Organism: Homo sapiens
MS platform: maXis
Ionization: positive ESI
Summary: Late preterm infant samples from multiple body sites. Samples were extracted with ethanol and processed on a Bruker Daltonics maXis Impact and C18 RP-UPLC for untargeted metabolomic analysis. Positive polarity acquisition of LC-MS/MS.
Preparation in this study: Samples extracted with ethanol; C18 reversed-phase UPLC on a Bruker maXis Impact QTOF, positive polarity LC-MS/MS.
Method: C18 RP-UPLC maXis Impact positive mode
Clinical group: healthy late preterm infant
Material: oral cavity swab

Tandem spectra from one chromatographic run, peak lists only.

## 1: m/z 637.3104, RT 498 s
```
147.117	0.08
337.025	0.28
393.089	0.37
394.093	0.06
469.122	0.05
525.184	0.32
526.186	0.08
581.247	1.00
582.250	0.30
583.253	0.06
637.311	0.38
```

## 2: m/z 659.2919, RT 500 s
```
337.103	0.02
582.255	0.02
583.251	0.03
656.462	0.03
657.458	0.18
659.292	1.00
```

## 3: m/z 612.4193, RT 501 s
```
117.092	0.03
175.133	0.04
198.998	0.02
268.165	0.02
269.139	0.03
315.100	0.05
317.177	0.09
427.358	0.02
505.331	0.02
609.339	0.10
609.408	0.06
609.909	0.03
610.342	0.04
610.406	0.02
612.420	1.00
```

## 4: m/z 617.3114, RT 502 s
```
179.068	0.12
259.036	0.07
269.137	0.21
275.031	0.05
315.100	0.32
317.173	0.08
331.095	0.08
351.965	0.05
389.174	0.11
393.971	0.08
413.981	0.06
415.976	0.06
455.996	0.06
475.997	0.10
477.993	0.16
540.009	0.41
543.241	0.06
558.024	0.15
561.252	0.12
613.924	0.11
615.434	0.13
617.312	1.00
```

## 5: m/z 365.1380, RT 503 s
```
105.034	0.08
163.076	0.06
243.101	0.13
365.139	1.00
```

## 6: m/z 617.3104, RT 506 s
```
179.070	0.19
259.038	0.18
269.140	0.20
291.937	0.08
315.098	0.31
317.174	0.13
331.091	0.10
373.965	0.08
389.172	0.13
393.973	0.18
413.978	0.17
415.977	0.10
455.987	0.17
475.995	0.19
477.991	0.39
540.010	1.00
558.022	0.37
561.250	0.16
613.925	0.17
614.433	0.19
615.433	0.23
617.310	0.93
```

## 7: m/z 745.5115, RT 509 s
```
133.086	0.02
310.285	0.03
337.111	0.02
431.292	0.02
742.568	0.02
743.516	0.03
745.514	1.00
```

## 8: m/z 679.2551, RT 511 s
```
309.282	0.05
337.106	0.54
338.111	0.11
365.137	1.00
366.141	0.21
367.143	0.05
```

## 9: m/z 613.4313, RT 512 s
```
133.090	0.01
317.174	0.04
337.110	0.01
610.351	0.01
611.341	0.01
611.411	0.22
611.915	0.12
613.432	1.00
```

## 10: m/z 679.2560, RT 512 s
```
337.107	0.51
338.110	0.11
365.138	1.00
366.141	0.23
```

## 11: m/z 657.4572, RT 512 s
```
133.086	0.02
337.106	0.02
338.106	0.06
339.105	0.03
340.113	0.02
654.459	0.02
655.428	0.04
657.458	1.00
```

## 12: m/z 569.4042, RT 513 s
```
337.102	0.01
566.411	0.01
567.376	0.01
569.407	1.00
```

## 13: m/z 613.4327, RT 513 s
```
109.101	0.02
317.174	0.06
337.108	0.03
610.342	0.02
611.303	0.02
611.410	0.32
611.911	0.17
613.432	1.00
```

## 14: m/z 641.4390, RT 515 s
```
117.092	0.04
157.120	0.02
175.132	0.02
233.175	0.02
291.221	0.02
297.280	0.02
325.195	0.02
337.106	0.02
447.293	0.01
505.342	0.02
563.376	0.01
638.938	0.02
639.445	0.02
641.440	1.00
```

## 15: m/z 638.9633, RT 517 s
```
117.091	0.88
149.060	0.24
157.108	0.41
175.135	0.96
233.178	0.26
303.141	1.00
313.202	0.50
325.198	0.66
331.211	0.35
337.103	0.51
389.254	0.44
429.288	0.23
447.292	0.85
505.342	0.58
563.380	0.50
621.418	0.33
622.424	0.44
635.417	0.22
635.489	0.28
636.421	0.33
636.496	0.24
637.440	0.52
```

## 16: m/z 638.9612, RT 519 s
```
87.042	0.24
99.082	0.33
117.092	1.00
139.111	0.23
157.105	0.36
157.125	0.39
175.134	0.65
255.164	0.25
303.145	0.27
313.202	0.36
325.201	0.60
337.107	0.58
389.253	0.50
429.282	0.26
447.295	0.43
505.333	0.33
563.382	0.30
564.387	0.23
621.431	0.34
635.431	0.62
637.367	0.22
637.431	0.56
```

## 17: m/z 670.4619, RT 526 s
```
117.091	0.06
175.133	0.04
186.123	0.02
233.174	0.02
389.248	0.02
429.307	0.02
447.300	0.02
505.333	0.01
563.383	0.02
667.443	0.03
667.513	0.09
668.515	0.03
670.462	1.00
```

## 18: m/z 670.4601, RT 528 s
```
117.090	0.02
157.102	0.02
175.133	0.04
186.128	0.01
233.175	0.02
255.157	0.01
313.200	0.01
337.110	0.01
338.110	0.01
371.243	0.01
389.253	0.03
390.253	0.01
447.297	0.02
448.297	0.01
505.329	0.01
563.386	0.01
621.416	0.02
667.390	0.01
667.511	0.04
668.458	0.01
668.531	0.02
670.461	1.00
```

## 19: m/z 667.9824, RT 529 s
```
87.046	0.19
99.082	0.23
108.088	0.22
115.074	0.26
117.092	1.00
157.106	0.45
175.134	0.45
186.121	0.26
233.172	0.21
255.159	0.19
313.198	0.26
331.209	0.23
337.101	0.18
389.256	0.59
447.297	0.61
503.335	0.17
505.336	0.47
563.376	0.36
621.417	0.41
665.429	0.51
665.499	0.38
666.469	0.24
```

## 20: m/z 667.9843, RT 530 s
```
81.031	0.22
117.091	1.00
157.104	0.35
175.134	0.79
186.125	0.42
233.178	0.37
255.157	0.17
313.201	0.45
331.211	0.17
337.104	0.24
371.243	0.18
389.255	0.80
445.276	0.19
447.297	0.70
448.302	0.32
505.335	0.46
563.376	0.77
621.424	0.35
622.426	0.17
664.446	0.18
665.437	0.23
665.501	0.39
```

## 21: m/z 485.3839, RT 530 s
```
466.395	0.07
483.351	0.06
485.384	1.00
```

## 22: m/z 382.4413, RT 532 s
```
109.101	0.03
382.442	1.00
```

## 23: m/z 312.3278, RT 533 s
```
88.077	0.12
105.035	0.32
149.060	0.71
150.064	0.04
312.327	1.00
```

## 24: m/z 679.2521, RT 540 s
```
337.104	0.54
338.108	0.09
365.136	1.00
366.138	0.21
```

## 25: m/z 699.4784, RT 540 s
```
115.076	0.01
117.091	0.06
157.121	0.02
175.132	0.02
184.073	0.13
185.077	0.01
186.124	0.02
233.175	0.01
313.199	0.01
331.212	0.01
337.103	0.01
389.250	0.03
429.284	0.01
447.291	0.04
505.332	0.03
506.343	0.02
563.375	0.01
621.420	0.02
679.461	0.01
696.473	0.01
697.462	0.01
699.479	1.00
```

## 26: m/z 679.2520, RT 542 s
```
117.091	0.05
175.133	0.04
337.105	0.49
338.107	0.10
365.136	1.00
366.139	0.20
```

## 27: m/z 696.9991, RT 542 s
```
81.030	0.20
117.090	1.00
157.103	0.51
157.125	0.24
175.133	0.72
186.124	0.60
233.173	0.40
255.158	0.24
313.198	0.26
331.208	0.36
371.238	0.20
389.254	0.74
447.292	0.87
505.338	0.62
563.377	0.53
621.416	0.34
622.421	0.30
679.460	0.34
680.459	0.22
693.462	0.20
694.465	0.22
695.447	0.36
```

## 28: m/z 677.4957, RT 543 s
```
108.086	0.05
117.091	0.05
175.133	0.05
337.104	0.51
338.107	0.09
365.136	1.00
366.139	0.15
```

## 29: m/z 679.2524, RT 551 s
```
337.104	0.44
338.109	0.10
365.135	1.00
366.139	0.22
```

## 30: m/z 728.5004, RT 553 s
```
117.090	0.04
157.104	0.02
157.122	0.01
175.133	0.03
184.072	0.01
186.126	0.02
233.176	0.02
331.208	0.02
371.239	0.02
389.252	0.03
447.290	0.04
505.336	0.04
563.375	0.02
621.420	0.02
679.463	0.03
724.965	0.01
725.498	0.25
725.833	0.27
726.169	0.21
726.506	0.08
726.839	0.03
728.499	1.00
```

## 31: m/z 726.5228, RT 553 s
```
99.081	0.40
117.091	1.00
157.102	0.41
157.124	0.41
175.132	0.82
186.123	0.74
233.177	0.42
331.210	0.43
389.251	0.84
409.268	0.46
447.295	0.98
467.306	0.45
467.809	0.40
496.333	0.41
505.334	0.86
506.342	0.43
563.378	0.81
621.416	0.70
679.461	0.71
723.397	0.58
724.465	0.98
724.970	0.64
```

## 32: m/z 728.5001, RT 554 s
```
117.091	0.05
157.104	0.02
175.131	0.02
186.125	0.01
233.176	0.01
313.198	0.01
331.207	0.01
389.251	0.03
447.292	0.03
505.336	0.04
563.376	0.03
621.419	0.03
679.462	0.02
725.499	0.20
725.833	0.25
726.168	0.18
726.505	0.09
726.835	0.03
728.500	1.00
```

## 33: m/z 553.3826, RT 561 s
```
173.154	0.02
295.225	0.01
337.108	0.02
550.625	0.11
551.330	0.02
551.432	0.01
551.635	0.07
553.384	1.00
```

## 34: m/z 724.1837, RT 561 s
```
115.076	0.34
117.092	0.75
157.104	0.38
175.134	0.61
186.126	0.41
233.176	0.37
380.247	0.42
389.249	0.47
409.268	0.79
409.767	0.33
438.287	0.91
438.789	0.44
447.291	0.72
467.308	1.00
467.815	0.35
496.329	0.42
505.332	0.58
525.350	0.46
563.376	0.64
621.416	0.59
622.413	0.31
679.464	0.70
```

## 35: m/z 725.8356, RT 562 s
```
115.074	0.03
117.091	0.07
157.102	0.03
175.132	0.05
351.222	0.03
371.238	0.03
380.246	0.05
389.249	0.06
409.270	0.07
409.769	0.05
438.287	0.07
438.793	0.03
447.291	0.06
467.312	0.08
467.811	0.03
496.332	0.05
505.331	0.05
525.350	0.04
563.379	0.05
679.460	0.05
723.389	0.06
725.835	1.00
```

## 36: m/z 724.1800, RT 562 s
```
115.074	0.40
117.090	0.96
175.133	0.75
186.123	0.50
233.176	0.56
331.204	0.44
380.244	0.73
389.252	0.74
409.265	0.94
438.287	0.91
447.292	1.00
467.311	0.85
467.812	0.60
496.329	0.52
496.834	0.59
505.336	0.86
525.346	0.70
525.858	0.56
554.877	0.42
563.378	0.65
621.421	0.78
679.459	0.74
```

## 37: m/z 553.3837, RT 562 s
```
337.107	0.03
550.633	0.26
551.381	0.03
551.637	0.10
553.383	1.00
```

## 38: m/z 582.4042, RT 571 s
```
115.110	0.01
173.151	0.02
267.156	0.01
337.112	0.01
579.429	0.02
580.457	0.01
582.404	1.00
```

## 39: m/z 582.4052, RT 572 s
```
101.071	0.01
115.111	0.01
156.105	0.01
173.155	0.03
267.150	0.01
337.108	0.01
371.242	0.01
429.279	0.01
579.421	0.01
580.399	0.01
582.404	1.00
```

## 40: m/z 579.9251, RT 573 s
```
115.112	0.54
173.154	1.00
174.156	0.21
313.202	0.21
337.103	0.19
577.418	0.25
```

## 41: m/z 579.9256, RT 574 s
```
115.112	1.00
157.104	0.34
173.153	0.52
260.235	0.43
337.103	0.72
338.106	0.33
576.418	0.61
577.396	0.43
```

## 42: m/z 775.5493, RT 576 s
```
99.080	0.17
115.077	0.43
117.090	0.71
157.103	0.32
157.121	0.35
175.133	1.00
186.122	0.31
233.173	0.37
313.201	0.25
331.206	0.19
371.242	0.29
389.252	0.55
447.294	0.66
505.334	0.68
506.339	0.20
563.377	0.49
621.419	0.64
622.423	0.25
679.458	0.45
680.467	0.20
737.507	0.34
738.505	0.20
```

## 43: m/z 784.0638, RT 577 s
```
99.081	0.28
115.075	0.33
117.090	1.00
157.102	0.33
157.122	0.50
175.133	0.78
184.074	0.48
186.123	0.44
215.148	0.22
233.176	0.51
313.200	0.23
331.208	0.24
389.252	0.65
447.291	0.70
448.296	0.22
505.334	0.77
563.376	0.69
621.417	0.63
622.423	0.26
679.460	0.44
725.834	0.28
737.503	0.46
```

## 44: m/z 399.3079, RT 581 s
```
115.964	0.05
396.452	0.12
399.309	1.00
```

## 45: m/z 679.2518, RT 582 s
```
337.105	0.56
338.109	0.10
365.135	1.00
366.139	0.22
```

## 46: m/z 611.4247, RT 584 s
```
105.070	0.01
115.113	0.01
117.089	0.01
173.151	0.02
267.152	0.01
311.214	0.01
337.108	0.01
406.353	0.01
423.298	0.01
423.363	0.06
424.364	0.03
608.454	0.01
609.336	0.02
611.424	1.00
```

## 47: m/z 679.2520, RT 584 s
```
337.104	0.50
338.107	0.08
365.135	1.00
366.139	0.23
367.142	0.04
```

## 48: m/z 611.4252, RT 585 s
```
115.114	0.02
173.152	0.02
174.156	0.01
231.196	0.01
337.106	0.01
423.361	0.01
429.280	0.01
445.316	0.01
609.343	0.02
611.425	1.00
```

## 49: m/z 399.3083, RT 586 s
```
337.103	0.04
396.454	0.10
397.287	0.03
399.309	1.00
```

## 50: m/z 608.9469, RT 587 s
```
173.152	1.00
175.132	0.33
337.090	0.35
423.362	0.46
429.283	0.33
606.437	0.33
```

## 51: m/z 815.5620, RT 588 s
```
117.091	0.05
157.103	0.04
157.120	0.02
175.133	0.04
186.124	0.03
215.146	0.02
233.173	0.02
313.198	0.02
371.239	0.02
389.252	0.03
447.293	0.05
505.334	0.05
506.338	0.02
563.375	0.05
564.375	0.02
621.419	0.04
679.463	0.03
680.464	0.02
737.499	0.04
795.547	0.02
796.544	0.01
815.564	1.00
```

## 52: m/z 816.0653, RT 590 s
```
115.075	0.02
117.091	0.05
157.104	0.02
175.133	0.04
186.124	0.03
233.174	0.02
331.210	0.02
389.253	0.04
447.293	0.05
505.335	0.06
506.338	0.02
563.378	0.05
564.376	0.02
621.421	0.05
622.419	0.01
679.461	0.04
680.467	0.01
737.501	0.02
738.505	0.02
795.548	0.02
814.556	0.07
816.065	1.00
```

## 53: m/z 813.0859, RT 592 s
```
99.081	0.34
115.074	0.29
117.091	0.78
157.105	0.42
157.121	0.45
175.132	0.87
186.124	0.58
215.145	0.37
233.174	0.47
331.209	0.26
389.251	0.78
447.292	1.00
448.298	0.29
505.334	0.77
506.336	0.26
563.375	0.82
564.379	0.33
621.419	0.88
679.460	0.68
737.502	0.57
738.506	0.27
795.545	0.48
```

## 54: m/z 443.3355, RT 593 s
```
179.068	0.11
259.034	0.10
287.102	0.04
315.098	0.04
333.110	0.05
389.171	0.06
443.334	1.00
```

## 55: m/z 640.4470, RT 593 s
```
173.152	0.04
337.101	0.04
411.360	0.02
637.430	0.02
637.482	0.02
640.446	1.00
```

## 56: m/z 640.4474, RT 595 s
```
81.032	0.01
115.112	0.02
117.092	0.01
173.154	0.03
337.105	0.02
366.138	0.01
411.357	0.01
640.447	1.00
```

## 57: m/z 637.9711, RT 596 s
```
115.111	0.49
117.090	0.19
173.153	1.00
211.098	0.37
337.102	0.18
427.294	0.14
429.290	0.16
617.457	0.39
634.436	0.15
635.486	0.20
```

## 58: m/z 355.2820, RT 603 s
```
354.324	0.04
354.372	1.00
355.224	0.04
355.281	0.82
355.375	0.30
```

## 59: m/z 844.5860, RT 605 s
```
99.079	0.02
117.090	0.06
157.104	0.03
157.121	0.03
175.133	0.04
186.124	0.03
215.145	0.02
233.173	0.02
371.236	0.01
389.252	0.04
447.291	0.06
448.298	0.02
505.333	0.05
563.376	0.05
621.417	0.04
622.418	0.02
679.463	0.05
680.473	0.02
737.502	0.04
738.504	0.02
795.543	0.03
844.584	1.00
```

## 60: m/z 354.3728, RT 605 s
```
352.221	0.11
354.372	1.00
```

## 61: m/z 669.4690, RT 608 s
```
115.111	0.01
117.089	0.02
173.153	0.06
231.196	0.01
369.262	0.01
371.240	0.01
669.468	1.00
```

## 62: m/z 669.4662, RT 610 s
```
115.110	0.04
117.090	0.02
173.153	0.06
231.195	0.02
369.272	0.01
371.238	0.01
429.278	0.01
563.380	0.01
619.433	0.01
665.962	0.01
669.468	1.00
```

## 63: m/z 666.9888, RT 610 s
```
115.111	0.46
117.089	0.30
173.153	1.00
174.161	0.22
231.195	0.37
337.099	0.15
429.282	0.16
663.460	0.31
664.470	0.13
```
